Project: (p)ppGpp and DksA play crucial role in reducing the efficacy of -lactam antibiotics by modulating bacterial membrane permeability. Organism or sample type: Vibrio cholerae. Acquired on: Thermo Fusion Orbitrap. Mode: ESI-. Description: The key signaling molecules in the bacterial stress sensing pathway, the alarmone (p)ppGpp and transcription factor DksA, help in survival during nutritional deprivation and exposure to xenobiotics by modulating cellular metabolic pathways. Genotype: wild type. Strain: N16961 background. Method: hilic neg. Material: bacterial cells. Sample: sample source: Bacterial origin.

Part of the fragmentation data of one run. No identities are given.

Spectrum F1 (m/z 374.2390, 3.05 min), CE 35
59.014 999
92.019 51
92.927 85
108.901 60
131.998 49
137.824 65
188.997 55
218.162 53
229.858 52
263.327 52
335.959 52
374.244 802

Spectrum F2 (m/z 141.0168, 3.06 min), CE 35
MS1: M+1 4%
59.014 999
65.353 14
93.502 11
110.709 11
127.641 11

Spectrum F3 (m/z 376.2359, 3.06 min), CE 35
56.933 75
68.904 64
70.082 60
94.925 93
96.911 61
107.089 61
108.902 999
122.084 76
135.031 113
179.906 64
207.755 70
267.073 225
278.045 62

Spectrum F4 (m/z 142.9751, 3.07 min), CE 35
55.939 24
56.044 22
59.013 999

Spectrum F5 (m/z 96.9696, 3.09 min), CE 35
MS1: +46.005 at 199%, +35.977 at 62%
53.295 142
54.137 135
60.993 999
71.215 137
71.941 138
80.695 157

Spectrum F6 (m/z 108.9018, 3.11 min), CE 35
51.036 999
56.261 982
61.834 788
63.307 919
69.696 819
79.225 795
79.772 766
101.835 886
102.743 857

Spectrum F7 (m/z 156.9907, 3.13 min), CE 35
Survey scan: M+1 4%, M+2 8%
59.014 999

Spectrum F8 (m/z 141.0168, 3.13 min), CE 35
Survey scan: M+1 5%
59.014 999
87.671 11
92.253 11
112.599 10
124.329 10

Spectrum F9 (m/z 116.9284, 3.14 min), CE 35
59.014 14
73.029 999
99.008 77
99.925 46
116.928 33

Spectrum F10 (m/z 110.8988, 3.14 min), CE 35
53.937 118
67.030 999
89.963 104
96.078 113
107.063 127

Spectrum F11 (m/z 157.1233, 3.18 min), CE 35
59.014 999

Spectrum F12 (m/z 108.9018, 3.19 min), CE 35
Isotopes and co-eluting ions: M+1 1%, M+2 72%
50.957 805
53.469 701
56.470 669
58.504 687
58.514 673
65.789 785
72.196 999
79.357 733
93.037 752

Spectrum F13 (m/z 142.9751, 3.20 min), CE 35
59.014 999
88.108 13
89.039 13

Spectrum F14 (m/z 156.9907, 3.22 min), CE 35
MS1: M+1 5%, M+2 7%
59.014 999

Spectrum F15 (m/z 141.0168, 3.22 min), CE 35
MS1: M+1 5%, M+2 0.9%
59.014 999
59.045 11

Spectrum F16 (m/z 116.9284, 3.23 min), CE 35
73.029 999
99.008 72
99.925 12

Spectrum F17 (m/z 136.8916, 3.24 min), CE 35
57.920 140
61.988 154
93.034 254
99.925 589
136.891 999

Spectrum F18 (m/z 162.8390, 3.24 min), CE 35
65.090 239
133.120 237
134.927 248
155.045 257
162.838 999

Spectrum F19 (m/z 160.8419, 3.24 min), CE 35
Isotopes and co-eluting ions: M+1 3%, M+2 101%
59.013 243
66.958 157
87.008 410
128.089 168
160.841 999

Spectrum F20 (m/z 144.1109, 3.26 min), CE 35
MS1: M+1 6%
59.013 661
144.111 999

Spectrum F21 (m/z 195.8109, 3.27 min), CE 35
76.086 71
100.930 64
160.842 999
195.810 263

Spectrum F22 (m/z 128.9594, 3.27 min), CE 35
53.809 940
55.596 998
55.601 901
59.309 787
65.996 859
67.984 999
70.726 762
90.562 865
110.069 816

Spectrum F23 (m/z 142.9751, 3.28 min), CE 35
57.379 16
58.258 16
59.014 999
59.432 14

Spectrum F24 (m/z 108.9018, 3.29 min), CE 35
85.664 999
91.331 892

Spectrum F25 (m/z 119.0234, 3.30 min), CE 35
59.014 999

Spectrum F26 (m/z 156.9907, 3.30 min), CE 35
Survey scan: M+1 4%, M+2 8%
59.014 999

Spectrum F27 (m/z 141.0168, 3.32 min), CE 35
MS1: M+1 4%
59.014 999
136.842 10

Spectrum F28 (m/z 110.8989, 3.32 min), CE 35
67.030 999
70.063 411
108.938 455

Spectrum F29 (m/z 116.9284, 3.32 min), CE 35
73.029 999
99.008 71

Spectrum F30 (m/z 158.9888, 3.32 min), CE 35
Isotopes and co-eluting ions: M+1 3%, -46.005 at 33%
59.014 999
60.017 36
61.018 77
76.096 20

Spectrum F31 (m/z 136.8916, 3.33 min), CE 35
61.988 123
63.036 113
93.034 146
99.925 375
131.905 141
136.891 999

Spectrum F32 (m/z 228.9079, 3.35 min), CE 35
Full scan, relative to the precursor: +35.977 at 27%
57.903 184
61.904 192
62.085 190
136.053 236
153.004 206
154.975 999
165.918 172
225.015 244

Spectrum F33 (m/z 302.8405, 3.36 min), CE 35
58.976 11
92.025 33
108.902 24
116.117 14
117.019 35
131.877 12
135.031 999
139.049 12
154.974 28
228.906 13
250.054 12
254.940 12
267.073 883
293.119 12

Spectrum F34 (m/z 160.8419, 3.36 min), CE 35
58.974 304
59.013 459
100.097 317
116.928 303
149.975 399
149.985 421
150.002 386
150.011 370
153.878 351
160.841 999

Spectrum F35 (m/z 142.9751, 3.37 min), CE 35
59.014 999
69.180 16
82.565 13
84.725 15
90.206 16
92.875 14
128.613 15

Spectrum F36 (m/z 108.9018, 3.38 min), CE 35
53.346 800
53.784 823
59.498 717
69.983 727
84.489 856
86.734 999
92.318 841
95.389 723

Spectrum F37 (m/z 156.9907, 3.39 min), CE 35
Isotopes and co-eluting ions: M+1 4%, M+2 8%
59.014 999

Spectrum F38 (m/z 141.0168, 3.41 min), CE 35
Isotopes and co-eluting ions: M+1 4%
56.823 11
59.014 999
62.867 11
91.844 11

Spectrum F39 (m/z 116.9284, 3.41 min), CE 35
73.029 999
99.008 71

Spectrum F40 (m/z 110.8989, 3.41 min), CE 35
54.290 999
57.905 943
66.124 960
68.832 958
77.207 864
98.909 876
102.248 887
108.863 954

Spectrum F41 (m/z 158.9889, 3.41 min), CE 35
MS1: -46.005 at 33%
59.014 999
60.017 33
61.018 43
69.093 26
110.889 20
116.928 45
149.931 18

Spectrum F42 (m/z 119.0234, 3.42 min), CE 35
59.014 999

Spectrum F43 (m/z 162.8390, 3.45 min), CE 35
61.988 263
99.878 220
138.900 186
141.171 215
162.839 999

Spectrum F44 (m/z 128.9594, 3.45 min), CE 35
60.523 617
60.666 738
63.333 736
64.094 681
68.012 736
73.996 705
74.721 592
77.587 649
98.248 799
118.314 999

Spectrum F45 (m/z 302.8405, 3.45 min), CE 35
73.029 13
92.025 30
108.020 21
108.902 11
117.019 21
135.031 999
149.980 13
149.997 11
150.005 12
150.013 12
150.036 11
154.974 13
267.073 709

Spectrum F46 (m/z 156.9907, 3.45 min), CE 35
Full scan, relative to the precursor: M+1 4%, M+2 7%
59.014 999

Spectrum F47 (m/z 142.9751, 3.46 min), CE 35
59.014 999
83.965 14
110.934 16

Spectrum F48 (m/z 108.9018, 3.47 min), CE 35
77.071 788
79.098 999
81.687 847
83.111 798
84.709 781
98.633 790
99.547 886

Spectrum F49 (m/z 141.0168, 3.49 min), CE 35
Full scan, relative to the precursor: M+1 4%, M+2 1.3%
59.014 999
71.485 11
94.145 10
96.310 11
102.550 11

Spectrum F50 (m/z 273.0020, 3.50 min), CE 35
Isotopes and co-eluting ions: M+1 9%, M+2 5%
54.112 64
57.163 53
58.730 54
61.423 50
63.214 55
66.796 49
68.125 51
68.218 53
73.029 491
75.427 58
78.351 54
116.928 101
117.019 999
117.409 51
140.272 49
155.733 50
173.543 181
211.709 60
269.534 64

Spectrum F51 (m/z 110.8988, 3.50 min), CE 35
51.725 695
53.291 999
57.475 743
59.347 754
64.223 744
67.547 658
85.045 770
